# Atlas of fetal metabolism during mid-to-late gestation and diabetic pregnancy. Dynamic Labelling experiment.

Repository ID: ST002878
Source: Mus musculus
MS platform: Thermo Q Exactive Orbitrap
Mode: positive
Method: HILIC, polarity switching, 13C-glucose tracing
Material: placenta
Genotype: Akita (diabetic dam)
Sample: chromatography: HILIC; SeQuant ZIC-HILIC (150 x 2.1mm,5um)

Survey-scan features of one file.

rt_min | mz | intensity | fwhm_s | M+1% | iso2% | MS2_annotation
1.53 | 385.2721 | 1.0e5 | 12 | - | - |
1.58 | 234.0763 | 4.7e5 | 19 | - | - |
1.58 | 504.3219 | 3.8e5 | 12 | - | - |
1.58 | 487.2952 | 1.2e5 | 12 | - | - |
1.58 | 836.5406 | 1.1e5 | 12 | - | - |
1.58 | 104.0708 | 1.0e5 | 26 | - | - |
1.68 | 485.2877 | 5.8e5 | 9 | - | - |
1.68 | 663.4511 | 4.0e5 | 18 | - | - |
1.68 | 792.5499 | 1.5e5 | 18 | - | - |
1.74 | 172.1327 | 6.3e6 | 15 | 8 | - | C9H18NO2+
1.74 | 310.3091 | 4.0e6 | 15 | 19 | - |
1.74 | 170.1171 | 3.9e6 | 15 | 6 | - |
1.74 | 153.0905 | 3.1e6 | 12 | 9 | - |
1.74 | 155.1062 | 2.9e6 | 15 | 7 | - |
1.74 | 135.0801 | 2.5e6 | 12 | - | - |
1.74 | 188.1275 | 1.8e6 | 15 | - | - |
1.74 | 125.0959 | 1.7e6 | 12 | - | - |
1.74 | 591.5802 | 1.7e6 | 12 | 37 | - |
1.74 | 312.3243 | 1.1e6 | 15 | 25 | - |
1.74 | 152.1065 | 7.1e5 | 15 | - | - |
1.74 | 210.1483 | 5.7e5 | 12 | - | - |
1.74 | 282.2480 | 5.4e5 | 18 | - | - |
1.74 | 338.3403 | 5.0e5 | 12 | - | - |
1.74 | 171.1010 | 4.7e5 | 15 | - | - |
1.74 | 195.1738 | 3.4e5 | 12 | - | - |
1.74 | 226.1794 | 3.4e5 | 15 | - | - |
1.74 | 175.1114 | 3.2e5 | 12 | - | - |
1.74 | 91.0544 | 2.1e5 | 18 | - | - |
1.74 | 768.5838 | 1.8e5 | 15 | - | - |
1.74 | 792.5867 | 1.7e5 | 15 | - | - |
1.74 | 97.0997 | 1.7e5 | 12 | - | - |
1.74 | 804.5484 | 1.6e5 | 27 | 59 | - |
1.74 | 111.1168 | 1.4e5 | 18 | - | - |
1.74 | 109.0648 | 1.4e5 | 21 | - | - |
1.79 | 282.2780 | 7.3e8 | 12 | 20 | 2 |
1.79 | 280.2628 | 1.3e8 | 12 | 20 | 5 |
1.79 | 563.5489 | 1.3e8 | 12 | 41 | 9 |
1.79 | 256.2626 | 4.4e7 | 15 | 17 | 1 |
1.79 | 561.5334 | 2.9e7 | 12 | 40 | - |
1.79 | 284.2936 | 2.8e7 | 12 | 20 | 2 |
1.79 | 263.2362 | 2.1e7 | 12 | 18 | - | C18H31O+
1.79 | 265.2518 | 2.0e7 | 12 | 18 | 2 | C18H33O+
1.79 | 537.5335 | 1.4e7 | 12 | 38 | 5 | C34H69N2O2+
1.79 | 247.2413 | 6.6e6 | 12 | 20 | - | C18H31+
1.79 | 278.2472 | 6.5e6 | 15 | 19 | 18 |
1.79 | 296.2571 | 5.3e6 | 12 | 22 | - | C18H34NO2+
1.79 | 245.2256 | 4.9e6 | 12 | 19 | - |
1.79 | 298.2729 | 4.7e6 | 12 | 18 | - |
1.79 | 109.1012 | 4.4e6 | 12 | 9 | - |
1.79 | 782.5665 | 3.8e6 | 15 | 39 | - |
1.79 | 320.2546 | 3.0e6 | 12 | 18 | - |
1.79 | 198.1847 | 2.7e6 | 12 | 12 | - |
1.79 | 142.1223 | 2.4e6 | 12 | 8 | - |
1.79 | 184.1691 | 2.4e6 | 12 | 11 | - |
1.79 | 758.5665 | 2.3e6 | 15 | 45 | - | PC 34:2, C42H80NO8P [M+H]+
1.79 | 559.5180 | 2.0e6 | 12 | 38 | - |
1.79 | 387.1788 | 1.9e6 | 12 | 24 | - |
1.79 | 212.2002 | 1.8e6 | 12 | 12 | - |
1.79 | 810.5973 | 1.7e6 | 18 | 45 | 19 | PC 38:4, C46H84NO8P [M+H]+
1.79 | 294.2414 | 1.7e6 | 15 | 20 | - |
1.79 | 156.1379 | 1.6e6 | 12 | - | - |
1.79 | 318.2393 | 1.6e6 | 12 | - | - |
1.79 | 226.2159 | 1.6e6 | 12 | 16 | - |
1.79 | 170.1534 | 1.5e6 | 12 | 16 | - |
1.79 | 806.5666 | 1.5e6 | 15 | 47 | - |
1.79 | 70.5688 | 1.5e6 | 12 | - | - |
1.79 | 611.5332 | 1.4e6 | 12 | - | - |
1.79 | 107.0856 | 1.4e6 | 12 | - | - |
1.79 | 786.5977 | 1.3e6 | 18 | 49 | 23 |
1.79 | 535.5179 | 1.3e6 | 15 | 48 | - |
1.79 | 135.1165 | 1.3e6 | 12 | - | - |
1.79 | 352.2446 | 1.2e6 | 12 | 20 | - |
1.79 | 182.1534 | 1.1e6 | 12 | - | - |
1.79 | 149.1321 | 1.1e6 | 12 | - | - |
1.79 | 240.2315 | 1.1e6 | 12 | - | - |
1.79 | 114.0913 | 1.0e6 | 18 | - | - |
1.79 | 194.1145 | 1.0e6 | 12 | - | - |
1.79 | 128.1068 | 9.3e5 | 12 | - | - |
1.79 | 163.1476 | 8.5e5 | 12 | - | - |
1.79 | 121.1010 | 8.2e5 | 12 | - | - |
1.79 | 808.5813 | 8.1e5 | 15 | 60 | - |
1.79 | 111.0804 | 8.0e5 | 12 | - | - |
1.79 | 105.0700 | 7.4e5 | 12 | - | - |
1.79 | 123.1167 | 7.3e5 | 12 | - | - |
1.79 | 165.1634 | 6.9e5 | 12 | - | - |
1.79 | 593.5962 | 6.9e5 | 12 | - | - |
1.79 | 83.0850 | 6.8e5 | 12 | - | - |
1.79 | 210.1846 | 6.7e5 | 12 | - | - |
1.79 | 734.5660 | 6.7e5 | 18 | 44 | - |
1.79 | 224.2003 | 6.7e5 | 12 | - | - |
1.79 | 147.1164 | 6.5e5 | 12 | - | - |
1.79 | 179.1789 | 6.3e5 | 12 | - | - |
1.79 | 312.2516 | 6.1e5 | 15 | - | - |
1.79 | 119.0854 | 6.0e5 | 12 | - | - |
1.79 | 283.2979 | 6.0e5 | 15 | - | - |
1.79 | 139.1113 | 5.6e5 | 12 | - | - |
1.79 | 177.1633 | 5.4e5 | 12 | - | - |
1.79 | 482.3218 | 5.2e5 | 11 | - | - |
1.79 | 302.2437 | 5.2e5 | 12 | - | - |
1.79 | 181.1581 | 5.1e5 | 12 | - | - |
1.79 | 72.0441 | 5.1e5 | 12 | - | - |
1.79 | 133.1008 | 5.0e5 | 12 | - | - |
1.79 | 71.0852 | 5.0e5 | 12 | - | - |
1.79 | 404.2059 | 4.9e5 | 8 | - | - |
1.79 | 95.0855 | 4.9e5 | 9 | - | - |
1.79 | 196.1691 | 4.9e5 | 12 | - | - |
1.79 | 167.1426 | 4.8e5 | 12 | - | - |
1.79 | 732.5507 | 4.7e5 | 18 | 61 | - |
1.79 | 193.1219 | 4.6e5 | 12 | - | - |
1.79 | 304.2601 | 4.6e5 | 12 | - | - |
1.79 | 137.1321 | 4.5e5 | 12 | - | - |
1.79 | 279.2311 | 4.5e5 | 12 | - | - |
1.79 | 780.5494 | 4.4e5 | 18 | 38 | - |
1.79 | 81.0702 | 4.2e5 | 8 | - | - |
1.79 | 153.1269 | 4.0e5 | 12 | - | - |
1.79 | 165.1269 | 4.0e5 | 12 | - | - |
1.79 | 834.5967 | 3.8e5 | 18 | 53 | - |
1.79 | 191.1789 | 3.8e5 | 12 | - | - |
1.79 | 161.1320 | 3.8e5 | 12 | - | - |
1.79 | 93.0701 | 3.8e5 | 12 | - | - |
1.79 | 151.1477 | 3.7e5 | 12 | - | - |
1.79 | 168.1378 | 3.4e5 | 12 | - | - |
1.79 | 100.0758 | 3.2e5 | 12 | - | - |
1.79 | 179.1425 | 3.2e5 | 12 | - | - |
1.79 | 137.0957 | 3.1e5 | 24 | - | - |
1.79 | 97.0649 | 3.0e5 | 12 | - | - |
1.79 | 193.1582 | 2.9e5 | 12 | - | - |
1.79 | 832.5797 | 2.8e5 | 21 | 45 | - |
1.79 | 209.1894 | 2.7e5 | 12 | - | - |
1.79 | 830.5663 | 2.7e5 | 18 | - | - |
1.79 | 140.8854 | 2.7e5 | 12 | - | - |
1.79 | 205.1947 | 2.7e5 | 12 | - | - |
1.79 | 192.1377 | 2.6e5 | 21 | - | - |
1.79 | 117.0698 | 2.6e5 | 15 | - | - |
1.79 | 175.1477 | 2.6e5 | 18 | - | - |
1.79 | 70.8197 | 2.5e5 | 12 | - | - |
1.79 | 70.0650 | 2.5e5 | 12 | - | - |
1.79 | 756.5506 | 2.3e5 | 15 | 71 | - |
1.79 | 238.2160 | 2.3e5 | 12 | - | - |
1.79 | 81.0684 | 2.2e5 | 12 | - | - |
1.79 | 277.2152 | 2.2e5 | 18 | - | - |
1.79 | 86.0595 | 2.2e5 | 21 | - | - |
1.79 | 281.2464 | 2.1e5 | 15 | - | - |
1.79 | 189.1632 | 2.1e5 | 12 | - | - |
1.79 | 854.5645 | 2.1e5 | 15 | - | - |
1.79 | 766.5706 | 2.1e5 | 15 | - | - |
1.79 | 85.1004 | 1.9e5 | 12 | - | - |
1.79 | 154.1221 | 1.9e5 | 18 | - | - |
1.79 | 268.2626 | 1.9e5 | 12 | - | - |
1.79 | 240.2676 | 1.8e5 | 15 | - | - |
1.79 | 119.0683 | 1.7e5 | 12 | - | - |
1.79 | 219.2101 | 1.7e5 | 8 | - | - |
1.79 | 72.0421 | 1.3e5 | 15 | - | - |
1.83 | 112.1122 | 4.5e6 | 18 | - | - | C7H14N+
1.83 | 228.2315 | 4.1e6 | 11 | - | - | C14H29NO [M+H]+
1.83 | 703.5723 | 2.9e6 | 14 | 44 | 7 |
1.83 | 760.5814 | 1.2e6 | 21 | 53 | 16 |
1.83 | 701.5560 | 1.1e6 | 11 | 41 | - |
1.83 | 509.5029 | 1.0e6 | 11 | - | - |
1.83 | 261.2208 | 1.0e6 | 11 | - | - |
1.83 | 245.1853 | 9.0e5 | 11 | - | - |
1.83 | 283.1166 | 8.3e5 | 11 | - | - |
1.83 | 297.2891 | 8.0e5 | 11 | - | - |
1.83 | 511.5190 | 5.9e5 | 11 | - | - |
1.83 | 292.2256 | 4.6e5 | 15 | - | - |
1.83 | 454.2910 | 4.5e5 | 9 | - | - |
1.83 | 401.1580 | 4.2e5 | 11 | - | - |
1.83 | 276.2313 | 4.1e5 | 15 | - | - |
1.83 | 310.2365 | 4.0e5 | 15 | - | - |
1.83 | 254.2471 | 3.2e5 | 15 | - | - |
1.83 | 325.3201 | 2.5e5 | 15 | - | - |
1.83 | 151.1114 | 2.3e5 | 15 | - | - |
1.83 | 243.1826 | 2.2e5 | 11 | - | - |
1.83 | 119.0490 | 1.6e5 | 18 | - | - |
1.83 | 158.1536 | 1.4e5 | 21 | - | - |
1.83 | 127.1115 | 1.3e5 | 18 | - | - |
1.88 | 426.3563 | 3.5e6 | 9 | 25 | - | C25H48NO4+
1.88 | 448.3406 | 2.9e6 | 9 | 29 | - |
1.88 | 428.3722 | 2.6e6 | 9 | 28 | - |
1.88 | 200.2003 | 2.2e6 | 11 | - | - |
1.88 | 231.1697 | 9.0e5 | 9 | - | - |
1.88 | 568.3376 | 7.7e5 | 9 | - | - |
1.88 | 450.3572 | 6.6e5 | 9 | - | - |
1.88 | 446.3248 | 6.1e5 | 9 | - | - |
1.88 | 195.1374 | 2.2e5 | 24 | - | - |
1.88 | 330.2628 | 1.2e5 | 21 | - | - |
1.88 | 181.1218 | 1.1e5 | 24 | - | - |
1.88 | 163.1113 | 1.1e5 | 18 | - | - |
1.93 | 496.3380 | 1.8e7 | 9 | 26 | - | LPC 16:0, C24H50NO7P [M+H]+
1.93 | 524.3693 | 1.1e7 | 12 | 30 | - | LPC 18:0, C26H54NO7P [M+H]+
1.93 | 400.3407 | 6.9e6 | 12 | 25 | - | C23H46NO4+
1.93 | 520.3381 | 4.0e6 | 12 | - | - | LPC 18:2, C26H50NO7P [M+H]+
1.93 | 522.3540 | 2.8e6 | 12 | - | - |
1.93 | 544.3377 | 2.7e6 | 12 | - | - |
1.93 | 424.3405 | 2.7e6 | 12 | - | - |
1.93 | 398.3252 | 2.3e6 | 9 | - | - |
1.93 | 546.3514 | 1.2e6 | 9 | - | - |
1.93 | 396.3096 | 1.2e6 | 9 | - | - |
1.93 | 212.1638 | 6.1e5 | 21 | - | - |
1.93 | 186.1483 | 3.9e5 | 12 | - | - |
1.93 | 104.1071 | 3.4e5 | 12 | - | - |
1.93 | 198.1484 | 3.2e5 | 21 | - | - |
1.93 | 123.0803 | 1.5e5 | 24 | - | - |
1.93 | 725.5537 | 1.4e5 | 15 | - | - |
1.93 | 169.1218 | 1.2e5 | 9 | - | - |
1.98 | 372.3095 | 5.9e6 | 12 | 23 | - |
1.98 | 518.3200 | 1.8e6 | 9 | - | - |
1.98 | 109.1012 | 1.6e6 | 21 | - | - |
1.98 | 442.3512 | 1.4e6 | 12 | - | - |
1.98 | 368.2782 | 1.2e6 | 9 | - | - |
1.98 | 440.3355 | 9.4e5 | 9 | - | - |
1.98 | 394.2938 | 7.1e5 | 12 | - | - |
1.98 | 217.1540 | 6.9e5 | 9 | - | - |
1.98 | 173.1168 | 5.7e5 | 12 | - | - |
1.98 | 347.2205 | 4.5e5 | 9 | - | - |
1.98 | 120.0807 | 3.8e5 | 9 | - | - |
1.98 | 146.1172 | 1.1e5 | 16 | - | - | C7H16NO2+
2.03 | 203.1385 | 1.7e6 | 9 | 9 | - |
2.03 | 416.3356 | 1.6e6 | 9 | - | - |
2.03 | 388.3043 | 7.8e5 | 9 | - | - |
2.03 | 234.1329 | 3.0e5 | 9 | - | - |
2.03 | 237.1226 | 2.4e5 | 12 | - | - |
2.03 | 86.0968 | 2.3e5 | 16 | - | - |
2.03 | 158.1171 | 2.1e5 | 21 | - | - |
2.03 | 141.0906 | 1.4e5 | 12 | - | - |
2.08 | 170.1172 | 2.7e6 | 13 | - | - |
2.08 | 184.1328 | 9.6e5 | 13 | - | - |
2.08 | 233.1489 | 8.9e5 | 13 | - | - |
2.08 | 171.1123 | 8.7e5 | 53 | 9 | - | C8H15N2O2+
2.08 | 234.0763 | 8.6e5 | 26 | 7 | 3 |
2.08 | 142.1223 | 7.8e5 | 13 | - | - |
2.08 | 192.1590 | 5.7e5 | 10 | - | - |
2.08 | 188.1277 | 4.0e5 | 13 | - | - |
2.08 | 190.0494 | 2.4e5 | 13 | - | - |
2.08 | 300.2886 | 2.1e5 | 19 | - | - |
2.08 | 150.0580 | 1.5e5 | 16 | - | - |
2.08 | 118.0862 | 1.4e5 | 85 | - | - |
2.08 | 204.1226 | 1.2e5 | 13 | - | - |
2.08 | 160.1328 | 1.2e5 | 16 | - | - |
2.08 | 250.0502 | 1.1e5 | 19 | - | - |
2.14 | 212.0945 | 5.9e6 | 32 | 7 | 4 | C7H18NO4S+
2.14 | 304.2107 | 6.8e5 | 13 | 14 | - |
2.14 | 146.0267 | 3.3e5 | 23 | - | - |
2.14 | 227.1747 | 3.2e5 | 19 | 12 | - |
2.14 | 104.0707 | 1.9e5 | 45 | - | - |
2.14 | 271.0737 | 1.6e5 | 23 | - | - |
2.14 | 194.0841 | 1.4e5 | 38 | - | - |
2.19 | 128.9533 | 4.3e5 | 39 | - | - |
2.19 | 258.1691 | 1.5e5 | 56 | 13 | - |
2.30 | 181.0255 | 1.9e5 | 13 | - | - |
2.41 | 298.0956 | 2.6e5 | 23 | 11 | 4 | 5'-methylthioadenosine, C11H15N5O3S [M+H]+
2.46 | 144.9817 | 1.1e5 | 79 | - | - |
2.68 | 123.0551 | 2.0e7 | 20 | 7 | - |
2.68 | 128.9532 | 4.3e5 | 69 | 2 | - |
2.68 | 124.0521 | 1.6e5 | 20 | - | - |
2.74 | 114.0913 | 2.0e5 | 33 | - | - |
2.74 | 95.0857 | 1.1e5 | 36 | - | - | C7H11+
2.74 | 79.0216 | 1.1e5 | 30 | - | - |
2.85 | 153.0654 | 2.0e5 | 23 | 10 | - | C7H9N2O2+
2.85 | 168.0650 | 1.0e5 | 27 | 9 | - |
2.96 | 246.1691 | 2.4e6 | 49 | 13 | 1 |
2.96 | 134.0267 | 1.7e5 | 33 | 5 | - |
2.96 | 302.1949 | 1.6e5 | 59 | 16 | - |
2.96 | 191.0479 | 1.4e5 | 43 | 6 | 6 | C6H11N2O3S+
3.02 | 220.1173 | 2.5e6 | 30 | 10 | 1 | pantothenic acid, C9H17NO5 [M+H]+
3.02 | 141.0654 | 2.4e5 | 46 | 7 | - | C6H9N2O2+
3.02 | 202.1068 | 1.3e5 | 30 | 11 | - |
3.02 | 266.1376 | 1.1e5 | 36 | 14 | - | Benzoyl-carnitine, C14H20NO4 [M]+
3.07 | 232.1536 | 3.2e6 | 39 | 12 | 1 | C11H22NO4+
3.07 | 114.0912 | 1.9e5 | 42 | - | - |
3.12 | 240.1010 | 6.3e5 | 26 | 15 | 64 |
3.17 | 202.1796 | 1.1e5 | 23 | 12 | - |
3.45 | 268.1030 | 2.3e5 | 26 | 11 | - | C10H14N5O4+
3.50 | 276.1795 | 6.8e5 | 49 | 14 | - | CAR 6:0;O, C13H25NO5 [M+H]+
3.67 | 319.1387 | 1.4e5 | 26 | 18 | - |
3.72 | 136.0614 | 4.7e5 | 20 | 6 | - |
3.72 | 95.0857 | 1.1e5 | 180 | - | - | C7H11+
3.78 | 171.1486 | 3.7e5 | 16 | 11 | - |
3.83 | 120.0806 | 1.7e7 | 13 | 9 | - |
3.83 | 166.0857 | 1.3e7 | 13 | 10 | - | C9H11NO2 [M+H]+
3.83 | 114.0661 | 1.9e6 | 23 | 4 | - |
3.83 | 113.1155 | 4.4e5 | 23 | 4 | - |
3.83 | 118.0651 | 3.3e5 | 13 | 10 | - |
3.83 | 210.0495 | 3.3e5 | 13 | 12 | - |
3.83 | 149.0593 | 2.9e5 | 13 | - | - |
3.83 | 193.0941 | 1.6e5 | 13 | - | - |
3.83 | 190.0856 | 1.2e5 | 13 | - | - |
3.88 | 218.1379 | 5.7e6 | 36 | 11 | 1 |
3.88 | 166.0719 | 2.4e5 | 23 | 7 | - |
3.88 | 114.0912 | 2.0e5 | 13 | - | - |
3.88 | 138.0546 | 1.5e5 | 13 | - | - |
3.93 | 130.0495 | 1.7e5 | 13 | - | - |
3.99 | 158.1171 | 1.5e7 | 30 | 9 | - |
3.99 | 241.1537 | 1.4e5 | 53 | 17 | - |
3.99 | 132.1015 | 1.3e5 | 10 | - | - |
4.05 | 84.0447 | 1.9e5 | 13 | - | - |
4.05 | 138.0545 | 1.7e5 | 20 | 8 | - |
4.05 | 318.1897 | 1.7e5 | 40 | 17 | - |
4.10 | 289.1745 | 1.1e5 | 40 | 17 | - |
4.16 | 137.0454 | 1.1e7 | 20 | 5 | - |
4.16 | 200.1276 | 2.2e5 | 30 | 11 | - |
4.16 | 138.0425 | 1.5e5 | 20 | - | - |
4.16 | 175.0011 | 1.5e5 | 27 | - | - |
4.21 | 162.0755 | 8.6e6 | 17 | 7 | 1 | Glutamic acid gamma methyl ester, C6H11NO4 [M+H]+
4.21 | 159.0273 | 2.2e6 | 27 | 6 | - |
4.21 | 130.0496 | 1.9e6 | 17 | 6 | - |
4.21 | 116.0705 | 1.5e6 | 17 | 6 | - |
4.21 | 84.0447 | 3.4e5 | 10 | - | - |
4.21 | 206.0393 | 1.6e5 | 20 | - | - |
4.27 | 209.0914 | 3.6e5 | 17 | 10 | - | Kynurenine, C10H12N2O3 [M+H]+
4.27 | 192.0649 | 2.1e5 | 17 | - | - |
4.27 | 144.0945 | 2.0e5 | 23 | - | - |
4.27 | 184.0574 | 1.5e5 | 17 | - | - |
4.33 | 132.1016 | 5.0e6 | 20 | 7 | 1 | C6H14NO2+
4.33 | 86.0967 | 2.2e6 | 20 | 5 | - |
4.33 | 234.0762 | 6.2e5 | 49 | 8 | 5 |
4.33 | 112.0506 | 4.9e5 | 20 | 4 | - |
4.33 | 178.0857 | 2.9e5 | 29 | 11 | - |
4.33 | 144.1063 | 1.8e5 | 23 | - | - |
4.33 | 176.0654 | 1.3e5 | 20 | - | - |
4.38 | 144.1015 | 3.8e7 | 26 | 8 | - |
4.38 | 262.1639 | 3.3e6 | 29 | 13 | 1 | CAR 5:0;O, C12H23NO5 [M+H]+
4.38 | 150.0578 | 6.1e5 | 10 | - | - | Methionine, C5H11NO2S [M+H]+
4.38 | 256.0958 | 1.3e5 | 19 | - | - |
4.43 | 217.0674 | 6.3e5 | 19 | - | - |
4.43 | 113.1154 | 3.9e5 | 70 | - | - |
4.43 | 205.1201 | 3.9e5 | 10 | - | - |
4.43 | 88.0760 | 1.6e5 | 43 | - | - |
4.43 | 145.0988 | 1.5e5 | 23 | - | - |
4.48 | 204.1224 | 1.6e8 | 25 | 10 | 1 | C9H18NO4+
4.48 | 145.0491 | 1.1e6 | 39 | - | - |
4.48 | 186.1118 | 4.9e5 | 16 | - | - | C9H16NO3+
4.48 | 85.0285 | 4.3e5 | 19 | - | - |
4.48 | 85.0277 | 3.5e5 | 13 | - | - |
4.48 | 76.0761 | 1.4e5 | 19 | - | - |
4.54 | 291.0687 | 1.5e6 | 12 | - | - |
4.54 | 150.0579 | 1.5e6 | 12 | - | - |
4.54 | 133.0315 | 8.5e5 | 16 | - | - |
4.54 | 104.0530 | 3.2e5 | 16 | - | - |
4.54 | 307.0426 | 3.1e5 | 9 | - | - |
4.59 | 204.1146 | 7.3e5 | 28 | - | - |
4.59 | 261.1798 | 3.1e5 | 16 | - | - |
4.64 | 138.0487 | 1.8e5 | 19 | - | - |
4.64 | 193.1541 | 1.7e5 | 13 | - | - |
4.64 | 269.0868 | 1.4e5 | 22 | - | - |
4.69 | 321.2006 | 3.5e6 | 19 | 18 | - | C14H29N2O6+
4.69 | 118.0946 | 4.4e5 | 25 | - | - |
4.69 | 118.0683 | 2.5e5 | 25 | - | - |
4.69 | 303.1902 | 1.6e5 | 13 | - | - |
4.69 | 118.1205 | 1.1e5 | 31 | - | - |
4.75 | 118.0817 | 4.1e6 | 27 | - | - |
4.75 | 188.0700 | 2.1e6 | 15 | 10 | - |
4.75 | 205.0965 | 7.5e5 | 15 | - | - |
4.75 | 118.1000 | 7.1e5 | 12 | - | - |
4.75 | 118.0732 | 5.2e5 | 18 | - | - |
4.75 | 352.2425 | 3.0e5 | 18 | - | - |
4.75 | 156.0416 | 2.5e5 | 25 | - | - |
4.75 | 79.0216 | 1.3e5 | 136 | - | - |
4.79 | 118.0861 | 5.8e8 | 25 | 0 | - |
4.79 | 235.1644 | 4.7e7 | 25 | 11 | 1 |
4.79 | 257.1461 | 6.6e6 | 25 | 11 | - | C10H22N2NaO4+
4.79 | 140.0677 | 2.5e6 | 25 | - | - |
4.79 | 491.3032 | 1.8e6 | 18 | 18 | - |
4.79 | 374.2245 | 6.5e5 | 18 | 17 | - |
4.79 | 236.1616 | 3.4e5 | 18 | - | - |
4.79 | 119.0931 | 2.1e5 | 31 | - | - |
4.79 | 273.1199 | 1.8e5 | 25 | - | - |
4.79 | 176.0910 | 1.3e5 | 15 | - | - |
4.85 | 119.0894 | 3.2e7 | 31 | 2 | 1 |
4.85 | 118.0905 | 4.0e6 | 31 | 4 | 59 |
4.85 | 118.0792 | 9.1e5 | 25 | - | - |
4.90 | 118.1882 | 1.5e5 | 27 | - | - |
4.90 | 365.2267 | 1.2e5 | 18 | - | - |
4.95 | 112.1123 | 4.0e6 | 22 | - | - | C7H14N+
4.95 | 118.0827 | 2.7e6 | 27 | - | - |
4.95 | 118.0805 | 1.6e6 | 31 | - | - |
4.95 | 118.0930 | 9.0e5 | 31 | - | - |
4.95 | 118.0766 | 3.8e5 | 34 | - | - |
5.00 | 248.1483 | 6.1e6 | 19 | 13 | 1 | CAR 4:0;O, C11H21NO5 [M+H]+
5.00 | 128.9532 | 4.6e5 | 36 | - | - |
5.00 | 114.0914 | 2.3e5 | 142 | - | - |
5.05 | 112.1121 | 4.8e6 | 46 | - | - | C7H14N+
5.10 | 138.0546 | 5.0e6 | 19 | 7 | - | C7H8NO2+
5.10 | 186.1119 | 1.1e5 | 13 | - | - |
5.16 | 166.0858 | 7.6e5 | 26 | 9 | - |
5.16 | 115.0502 | 4.2e5 | 13 | 4 | - |
5.22 | 170.0919 | 2.7e6 | 20 | 7 | 1 | C7H12N3O2+
5.22 | 72.0813 | 6.9e5 | 10 | 9 | - |
5.22 | 124.0867 | 5.4e5 | 17 | 7 | - | C6H10N3+
5.22 | 133.0605 | 2.7e5 | 20 | - | - |
5.22 | 90.0553 | 1.4e5 | 20 | - | - |
5.27 | 212.0944 | 5.2e6 | 56 | - | - | C7H18NO4S+
5.27 | 104.0708 | 1.2e6 | 20 | 4 | - |
5.27 | 112.0507 | 7.0e5 | 20 | 4 | 2 |
5.27 | 234.0762 | 5.6e5 | 40 | 7 | 4 |
5.27 | 217.0676 | 3.2e5 | 17 | 8 | - |
5.27 | 266.0737 | 2.6e5 | 17 | 9 | - |
5.27 | 214.0902 | 2.4e5 | 56 | - | - |
5.27 | 148.0964 | 2.0e5 | 30 | 6 | - | C6H14NO3+
5.27 | 267.0577 | 1.5e5 | 17 | 10 | - |
